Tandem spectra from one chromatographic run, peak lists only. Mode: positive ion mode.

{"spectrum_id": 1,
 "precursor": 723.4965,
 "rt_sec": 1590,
 "peaks": {"283.265": 11, "309.280": 14, "723.496": 999}}

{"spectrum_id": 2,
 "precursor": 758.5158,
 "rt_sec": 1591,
 "peaks": {"309.281": 13, "723.496": 335, "723.998": 300, "724.501": 141, "725.002": 47, "725.502": 13, "756.045": 20, "756.538": 17, "758.517": 999}}

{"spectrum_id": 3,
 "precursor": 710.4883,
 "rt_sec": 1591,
 "peaks": {"283.265": 29, "309.279": 22, "677.473": 14, "677.976": 15, "708.466": 61, "708.968": 51, "710.489": 999}}

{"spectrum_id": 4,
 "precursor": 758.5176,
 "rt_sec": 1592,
 "peaks": {"309.281": 15, "723.497": 125, "723.998": 104, "724.501": 53, "725.004": 18, "725.502": 5, "756.043": 9, "756.542": 8, "758.518": 999}}

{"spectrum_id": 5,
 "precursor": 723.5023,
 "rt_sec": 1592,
 "peaks": {"283.265": 8, "309.281": 8, "723.497": 999}}

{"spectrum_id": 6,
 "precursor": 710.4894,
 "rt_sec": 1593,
 "peaks": {"283.265": 16, "309.280": 20, "677.473": 22, "677.976": 19, "678.476": 8, "708.466": 54, "708.967": 44, "710.489": 999}}

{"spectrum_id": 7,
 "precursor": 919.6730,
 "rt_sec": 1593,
 "peaks": {"551.306": 18, "917.123": 9, "917.612": 21, "918.110": 11, "919.673": 999}}

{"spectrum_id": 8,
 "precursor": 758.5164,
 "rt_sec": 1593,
 "peaks": {"309.281": 18, "723.496": 27, "723.998": 24, "724.500": 11, "758.517": 999}}

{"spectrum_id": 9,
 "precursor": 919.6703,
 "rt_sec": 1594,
 "peaks": {"551.305": 15, "917.118": 7, "917.613": 10, "918.113": 10, "919.672": 999}}

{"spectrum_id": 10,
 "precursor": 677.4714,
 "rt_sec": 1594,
 "peaks": {"642.948": 10, "674.998": 32, "675.485": 32, "677.473": 999}}

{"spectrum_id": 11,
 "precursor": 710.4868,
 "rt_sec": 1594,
 "peaks": {"283.265": 14, "309.280": 14, "677.473": 41, "677.975": 41, "678.474": 18, "708.465": 68, "708.967": 53, "710.489": 999}}

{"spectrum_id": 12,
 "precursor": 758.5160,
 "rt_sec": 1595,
 "peaks": {"309.281": 18, "310.284": 5, "723.496": 7, "723.998": 5, "758.517": 999}}

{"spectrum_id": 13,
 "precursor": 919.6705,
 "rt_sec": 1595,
 "peaks": {"551.305": 15, "552.308": 5, "917.614": 8, "918.110": 6, "919.671": 999}}

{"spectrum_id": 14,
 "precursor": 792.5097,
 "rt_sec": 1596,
 "peaks": {"758.517": 999, "759.019": 879, "759.521": 435, "760.022": 146, "760.523": 38}}

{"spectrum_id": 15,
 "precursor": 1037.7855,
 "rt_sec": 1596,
 "peaks": {"727.498": 17, "755.529": 13, "756.531": 8, "758.514": 8, "759.019": 10, "827.550": 8, "1035.696": 7, "1036.197": 8, "1037.786": 999}}

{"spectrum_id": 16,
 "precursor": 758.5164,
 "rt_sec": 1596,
 "peaks": {"309.280": 21, "310.284": 5, "758.517": 999}}

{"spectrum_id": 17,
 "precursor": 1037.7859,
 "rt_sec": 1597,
 "peaks": {"727.500": 14, "728.502": 6, "755.528": 13, "756.532": 6, "758.515": 7, "1037.786": 999}}

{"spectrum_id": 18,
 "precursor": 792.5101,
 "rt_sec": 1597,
 "peaks": {"758.517": 999, "759.019": 880, "759.520": 432, "760.021": 155, "760.523": 34}}

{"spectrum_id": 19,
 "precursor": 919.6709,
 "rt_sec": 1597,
 "peaks": {"551.304": 22, "917.628": 8, "918.123": 6, "919.671": 999}}

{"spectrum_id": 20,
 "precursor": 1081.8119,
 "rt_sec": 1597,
 "peaks": {"758.520": 12, "759.019": 10, "759.520": 5, "771.526": 25, "772.528": 11, "773.534": 6, "799.557": 26, "800.557": 10, "871.577": 6, "885.593": 7, "1078.842": 6, "1079.845": 11, "1081.814": 999}}

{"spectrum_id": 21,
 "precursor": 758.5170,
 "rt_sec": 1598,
 "peaks": {"309.281": 19, "758.518": 999}}

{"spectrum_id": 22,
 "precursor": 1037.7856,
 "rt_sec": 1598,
 "peaks": {"727.499": 17, "728.502": 8, "755.531": 15, "756.533": 7, "827.554": 7, "841.567": 5, "1037.788": 999}}

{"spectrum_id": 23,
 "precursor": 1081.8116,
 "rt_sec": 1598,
 "peaks": {"489.268": 5, "758.519": 8, "759.022": 7, "771.525": 30, "772.529": 11, "799.556": 24, "800.560": 12, "871.578": 7, "885.592": 5, "1079.846": 7, "1081.813": 999}}

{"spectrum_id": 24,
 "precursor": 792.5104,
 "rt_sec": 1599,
 "peaks": {"758.517": 999, "759.019": 871, "759.521": 402, "760.023": 141, "760.523": 37}}

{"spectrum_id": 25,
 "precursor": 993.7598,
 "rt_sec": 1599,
 "peaks": {"683.473": 9, "758.518": 28, "759.020": 17, "759.522": 10, "993.761": 999}}

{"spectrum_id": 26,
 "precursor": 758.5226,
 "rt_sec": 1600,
 "peaks": {"309.280": 16, "758.517": 999}}

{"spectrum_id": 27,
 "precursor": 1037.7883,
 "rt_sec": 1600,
 "peaks": {"727.498": 18, "728.501": 7, "755.528": 16, "756.532": 7, "827.550": 7, "841.566": 7, "1037.786": 999}}

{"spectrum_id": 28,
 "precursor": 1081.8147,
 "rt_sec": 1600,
 "peaks": {"489.267": 5, "758.518": 5, "771.523": 28, "772.527": 12, "799.554": 24, "800.558": 11, "871.575": 6, "885.591": 8, "1079.843": 5, "1081.812": 999}}

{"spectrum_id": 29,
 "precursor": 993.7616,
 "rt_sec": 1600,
 "peaks": {"683.472": 5, "711.507": 8, "758.518": 14, "759.016": 10, "759.524": 5, "993.760": 999}}

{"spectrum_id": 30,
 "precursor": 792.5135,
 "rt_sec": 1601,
 "peaks": {"758.517": 999, "759.019": 846, "759.520": 441, "760.022": 144, "760.524": 37}}

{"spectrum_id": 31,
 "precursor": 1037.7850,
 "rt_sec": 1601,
 "peaks": {"727.499": 16, "728.501": 7, "755.529": 14, "756.534": 8, "799.522": 6, "827.554": 7, "841.564": 7, "1037.786": 999}}

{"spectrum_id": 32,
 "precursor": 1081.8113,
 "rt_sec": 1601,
 "peaks": {"771.523": 28, "772.529": 13, "799.556": 25, "800.560": 14, "843.546": 6, "871.577": 8, "885.595": 8, "1081.812": 999}}

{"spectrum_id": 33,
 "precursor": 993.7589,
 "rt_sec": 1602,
 "peaks": {"683.472": 8, "711.503": 7, "758.518": 7, "759.020": 6, "993.760": 999}}

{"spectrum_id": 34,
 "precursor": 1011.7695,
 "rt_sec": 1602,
 "peaks": {"727.499": 9, "729.512": 11, "758.515": 6, "988.670": 6, "1009.663": 5, "1009.749": 35, "1011.770": 999}}

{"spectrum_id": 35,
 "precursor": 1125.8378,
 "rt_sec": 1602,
 "peaks": {"758.516": 8, "759.016": 5, "815.550": 34, "816.555": 20, "843.581": 34, "844.586": 18, "915.603": 7, "929.619": 7, "1125.838": 999}}

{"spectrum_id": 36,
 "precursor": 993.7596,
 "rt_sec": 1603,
 "peaks": {"683.471": 8, "711.502": 9, "758.517": 6, "783.524": 6, "993.760": 999}}

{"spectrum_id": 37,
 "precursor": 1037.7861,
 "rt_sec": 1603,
 "peaks": {"727.498": 15, "728.502": 9, "755.529": 17, "756.533": 8, "827.551": 8, "841.566": 6, "1037.787": 999}}

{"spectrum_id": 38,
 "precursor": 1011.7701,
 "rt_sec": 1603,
 "peaks": {"727.499": 9, "729.515": 9, "1009.750": 16, "1011.771": 999}}

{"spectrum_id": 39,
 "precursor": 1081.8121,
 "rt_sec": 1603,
 "peaks": {"771.524": 19, "772.527": 11, "799.555": 19, "800.561": 9, "871.577": 6, "885.594": 6, "1081.812": 999}}

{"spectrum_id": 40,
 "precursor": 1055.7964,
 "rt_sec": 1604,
 "peaks": {"489.269": 6, "771.525": 19, "772.529": 10, "773.539": 23, "774.545": 11, "1053.767": 19, "1055.797": 999}}

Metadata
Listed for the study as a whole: Alphaproteobacteria, Gammaproteobacteria, Epsilonproteobacteria, Rubrobacteridae
Acquired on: maXis
Material: bacterial cells
Method: C18 reversed phase, positive ESI, maXis QToF
Extract: acetone extract of biomass
Study: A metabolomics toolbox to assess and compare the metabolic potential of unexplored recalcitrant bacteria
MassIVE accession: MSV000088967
